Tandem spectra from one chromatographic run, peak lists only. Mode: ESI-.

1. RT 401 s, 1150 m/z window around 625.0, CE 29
[878.44,16]
[313.26,15]
[313.25,18]
[296.87,14]
[295.24,20]
[276.89,17]
[274.89,94]
[236.91,19]
[218.90,36]
[214.92,70]
[196.92,100]
[178.91,42]
[159.89,24]
[154.96,55]
[154.95,25]
[136.95,58]
[116.93,15]
[115.92,33]

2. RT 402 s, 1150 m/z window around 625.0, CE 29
[313.26,17]
[296.88,16]
[295.25,13]
[295.25,13]
[276.89,13]
[275.89,13]
[274.89,84]
[236.91,15]
[218.90,29]
[218.89,32]
[214.93,61]
[196.91,100]
[178.91,47]
[159.89,20]
[154.96,54]
[154.95,30]
[136.95,54]
[115.92,26]

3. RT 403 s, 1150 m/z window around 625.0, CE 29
[313.26,17]
[296.88,15]
[295.25,18]
[276.89,16]
[274.89,100]
[236.91,17]
[218.90,38]
[214.93,75]
[196.92,100]
[178.91,58]
[159.89,17]
[159.89,16]
[154.96,50]
[154.95,37]
[136.95,60]
[116.93,15]
[115.92,32]
[99.93,16]

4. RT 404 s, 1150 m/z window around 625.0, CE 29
[296.88,13]
[292.90,13]
[276.89,17]
[275.89,15]
[274.89,96]
[236.91,18]
[218.90,40]
[214.92,65]
[196.92,100]
[178.91,53]
[159.89,23]
[154.96,46]
[154.95,33]
[136.95,49]
[136.94,16]
[116.93,15]
[115.92,26]
[99.93,15]

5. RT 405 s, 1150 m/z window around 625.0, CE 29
[296.88,13]
[276.89,16]
[275.89,13]
[274.89,96]
[236.91,15]
[218.90,40]
[214.93,73]
[196.92,100]
[188.94,13]
[178.91,54]
[159.89,16]
[154.96,46]
[154.95,22]
[136.95,49]
[116.93,14]
[115.92,24]
[99.93,13]
[76.97,18]

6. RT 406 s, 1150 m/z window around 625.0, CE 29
[296.88,18]
[296.87,16]
[276.89,16]
[274.89,98]
[256.89,15]
[236.91,18]
[218.90,43]
[214.93,77]
[196.92,100]
[188.94,18]
[178.91,52]
[159.89,24]
[154.96,44]
[154.96,50]
[154.95,33]
[136.95,50]
[116.93,18]
[115.92,27]

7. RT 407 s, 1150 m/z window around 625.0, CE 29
[296.88,14]
[276.89,21]
[275.89,12]
[274.89,99]
[236.91,16]
[218.90,38]
[216.93,13]
[214.93,72]
[196.92,100]
[188.94,14]
[178.91,45]
[159.89,20]
[154.96,46]
[154.95,23]
[136.95,43]
[116.93,14]
[115.92,26]
[76.97,13]

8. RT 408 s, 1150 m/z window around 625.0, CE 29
[296.88,14]
[296.87,13]
[276.89,17]
[274.89,100]
[236.91,14]
[218.90,35]
[216.92,14]
[214.93,71]
[198.91,12]
[196.92,99]
[178.91,45]
[159.89,20]
[154.96,45]
[154.95,28]
[136.95,43]
[116.93,17]
[115.92,24]
[76.97,13]

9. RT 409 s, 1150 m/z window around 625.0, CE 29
[276.90,15]
[276.89,15]
[275.89,14]
[274.89,100]
[236.91,16]
[236.90,14]
[218.90,34]
[214.92,79]
[196.92,93]
[188.94,17]
[178.91,51]
[159.89,23]
[154.96,52]
[154.95,31]
[136.95,47]
[116.93,20]
[115.92,25]
[99.93,14]

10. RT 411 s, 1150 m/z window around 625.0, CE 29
[296.88,14]
[276.89,16]
[275.89,14]
[274.89,100]
[236.91,19]
[218.90,37]
[214.93,69]
[196.92,94]
[188.94,13]
[178.91,43]
[177.90,14]
[159.89,25]
[154.96,53]
[154.95,31]
[136.95,40]
[116.93,19]
[115.92,24]
[76.97,14]

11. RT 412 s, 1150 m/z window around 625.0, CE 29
[1165.07,13]
[292.91,11]
[276.89,20]
[275.89,16]
[274.89,100]
[236.91,16]
[218.90,40]
[214.93,69]
[196.91,85]
[188.94,15]
[178.91,46]
[159.89,25]
[154.96,46]
[154.95,31]
[136.95,40]
[116.93,17]
[115.92,20]
[99.93,12]

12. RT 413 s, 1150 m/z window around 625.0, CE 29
[296.87,13]
[276.89,16]
[275.89,14]
[274.89,92]
[236.91,16]
[218.90,41]
[216.92,12]
[214.92,69]
[196.91,100]
[188.94,12]
[178.91,44]
[177.90,18]
[159.89,26]
[154.96,50]
[136.95,40]
[116.93,20]
[115.92,20]
[99.93,16]

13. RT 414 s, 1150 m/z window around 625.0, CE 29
[276.89,16]
[274.89,100]
[236.91,17]
[218.90,33]
[218.89,33]
[214.92,64]
[196.91,79]
[188.94,14]
[178.90,40]
[177.90,19]
[159.89,31]
[154.96,50]
[154.95,41]
[154.94,19]
[136.95,44]
[116.93,23]
[115.92,21]
[76.97,15]

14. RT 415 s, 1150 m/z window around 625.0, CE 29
[296.88,15]
[276.89,20]
[275.89,15]
[274.89,100]
[236.91,18]
[218.90,35]
[214.92,68]
[196.91,93]
[188.94,16]
[178.90,51]
[177.90,23]
[159.89,40]
[154.96,45]
[154.95,43]
[136.95,44]
[116.93,27]
[115.92,24]
[99.93,17]

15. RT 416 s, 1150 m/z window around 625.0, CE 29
[959.58,14]
[296.88,15]
[276.89,17]
[276.89,17]
[275.89,14]
[274.89,100]
[218.90,36]
[214.93,76]
[196.92,98]
[188.94,20]
[178.91,53]
[177.90,24]
[159.89,34]
[154.96,53]
[136.95,45]
[116.93,34]
[115.92,20]
[99.93,18]

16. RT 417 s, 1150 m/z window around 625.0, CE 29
[296.88,15]
[276.89,18]
[274.89,100]
[236.91,17]
[218.90,46]
[214.92,73]
[196.91,96]
[188.94,22]
[178.90,49]
[177.90,20]
[159.89,40]
[154.96,41]
[154.95,44]
[154.95,33]
[136.95,49]
[116.93,38]
[115.92,23]
[99.93,15]

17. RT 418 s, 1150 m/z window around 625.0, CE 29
[296.88,19]
[276.89,19]
[274.89,100]
[236.91,20]
[218.90,50]
[216.92,17]
[214.92,76]
[196.92,94]
[188.94,25]
[178.91,45]
[177.90,35]
[159.89,57]
[154.96,53]
[154.95,54]
[136.95,45]
[116.93,32]
[115.92,28]
[99.93,25]

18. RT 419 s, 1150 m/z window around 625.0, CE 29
[296.88,15]
[276.89,18]
[275.89,14]
[274.89,100]
[236.91,20]
[218.90,44]
[214.92,68]
[196.92,98]
[188.94,18]
[178.91,51]
[177.90,32]
[159.89,51]
[154.96,53]
[136.95,50]
[116.93,41]
[115.92,27]
[99.93,18]
[76.97,15]

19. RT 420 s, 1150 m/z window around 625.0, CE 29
[276.89,15]
[274.89,98]
[236.91,15]
[236.91,16]
[218.90,42]
[214.93,71]
[196.91,100]
[188.94,21]
[178.91,48]
[177.90,31]
[159.89,54]
[154.96,46]
[154.95,42]
[136.95,43]
[116.93,48]
[115.92,24]
[99.93,22]
[76.97,15]

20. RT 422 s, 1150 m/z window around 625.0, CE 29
[648.37,17]
[276.89,18]
[275.89,15]
[274.89,100]
[236.91,20]
[218.90,38]
[214.92,81]
[196.91,100]
[188.94,24]
[178.91,48]
[177.90,40]
[159.89,63]
[154.96,47]
[154.95,41]
[136.95,49]
[116.93,46]
[115.92,17]
[99.93,25]

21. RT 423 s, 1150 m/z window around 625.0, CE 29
[276.89,17]
[274.89,98]
[236.91,19]
[218.90,41]
[214.93,71]
[214.92,50]
[196.92,100]
[188.94,20]
[178.91,52]
[177.90,29]
[160.89,17]
[159.89,66]
[154.96,46]
[154.95,43]
[136.95,50]
[116.93,54]
[115.92,26]
[99.93,26]

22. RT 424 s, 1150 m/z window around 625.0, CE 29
[296.87,15]
[276.89,16]
[274.89,100]
[236.91,17]
[218.90,45]
[214.92,71]
[196.91,87]
[188.94,16]
[178.91,47]
[177.90,35]
[159.89,70]
[154.96,40]
[154.95,37]
[136.95,39]
[116.93,53]
[115.92,25]
[99.93,19]
[76.97,21]

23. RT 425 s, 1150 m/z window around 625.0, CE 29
[296.87,17]
[276.89,18]
[274.89,100]
[236.91,21]
[218.90,43]
[214.92,76]
[196.91,94]
[188.94,22]
[178.90,54]
[177.90,45]
[159.89,92]
[154.96,54]
[154.95,48]
[136.95,45]
[116.93,66]
[115.92,26]
[99.93,31]
[76.97,19]

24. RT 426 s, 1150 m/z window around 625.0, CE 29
[276.89,23]
[274.89,100]
[236.91,18]
[218.90,41]
[214.92,89]
[196.91,99]
[188.94,23]
[178.91,61]
[177.90,48]
[176.90,17]
[159.89,90]
[154.96,59]
[154.95,39]
[136.95,52]
[116.93,74]
[115.92,31]
[99.93,32]
[76.97,23]

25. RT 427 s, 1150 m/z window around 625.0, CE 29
[276.90,15]
[274.89,100]
[236.91,18]
[218.90,45]
[214.93,71]
[214.92,55]
[196.91,95]
[188.94,20]
[178.91,47]
[177.90,47]
[159.89,74]
[154.96,45]
[154.95,42]
[136.95,43]
[116.93,67]
[115.92,23]
[99.92,26]
[76.97,17]

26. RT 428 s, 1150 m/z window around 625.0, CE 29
[274.89,91]
[236.91,21]
[218.90,32]
[218.90,40]
[214.93,84]
[214.92,59]
[196.91,82]
[188.94,25]
[178.91,50]
[177.90,50]
[176.89,20]
[159.89,100]
[154.96,39]
[154.95,46]
[136.95,37]
[116.93,69]
[115.92,27]
[99.93,33]

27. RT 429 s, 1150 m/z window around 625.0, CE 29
[274.89,91]
[236.91,23]
[218.90,42]
[214.93,71]
[196.92,98]
[188.94,22]
[178.91,49]
[177.90,51]
[159.89,100]
[154.96,42]
[154.95,43]
[154.95,43]
[154.94,36]
[136.95,51]
[116.93,68]
[115.92,29]
[99.93,29]
[76.97,21]

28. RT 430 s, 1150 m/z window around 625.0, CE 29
[276.89,19]
[274.89,98]
[236.91,23]
[218.90,33]
[214.93,75]
[196.91,79]
[188.94,20]
[178.91,55]
[177.90,51]
[176.90,23]
[159.89,100]
[154.96,51]
[154.95,50]
[136.95,51]
[116.93,70]
[115.92,30]
[99.93,33]
[76.97,18]

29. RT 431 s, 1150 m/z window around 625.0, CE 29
[274.89,93]
[218.90,39]
[214.93,69]
[214.92,65]
[214.91,35]
[196.91,94]
[178.90,53]
[177.90,50]
[176.90,20]
[159.89,100]
[154.96,52]
[154.95,53]
[154.95,34]
[136.95,46]
[116.93,73]
[115.92,22]
[99.93,25]
[99.92,27]

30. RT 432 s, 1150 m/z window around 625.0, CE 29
[274.89,96]
[236.91,23]
[218.90,48]
[214.92,73]
[196.92,92]
[188.94,20]
[178.91,48]
[177.90,60]
[160.89,20]
[160.89,22]
[159.89,100]
[154.96,49]
[154.95,42]
[136.95,54]
[116.93,80]
[115.92,27]
[99.93,33]
[76.97,25]

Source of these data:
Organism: Mus musculus
Acquired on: Waters Xevo-G2-XS
Method: reversed phase C18, negative mode, Xevo G2-XS
Material: macrophages
Run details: cell type: peritoneal macropahge; biological repeat: 3; chromatography: Reversed phase; Acquity BEH C8 (100 x 2.1mm, 1.7um)
Title: Multiomics Analyses Reveal the Central Role of Pentose Phosphate Pathway in Resident Thymic Macrophages to Cope with Efferocytosis-Associated Stress
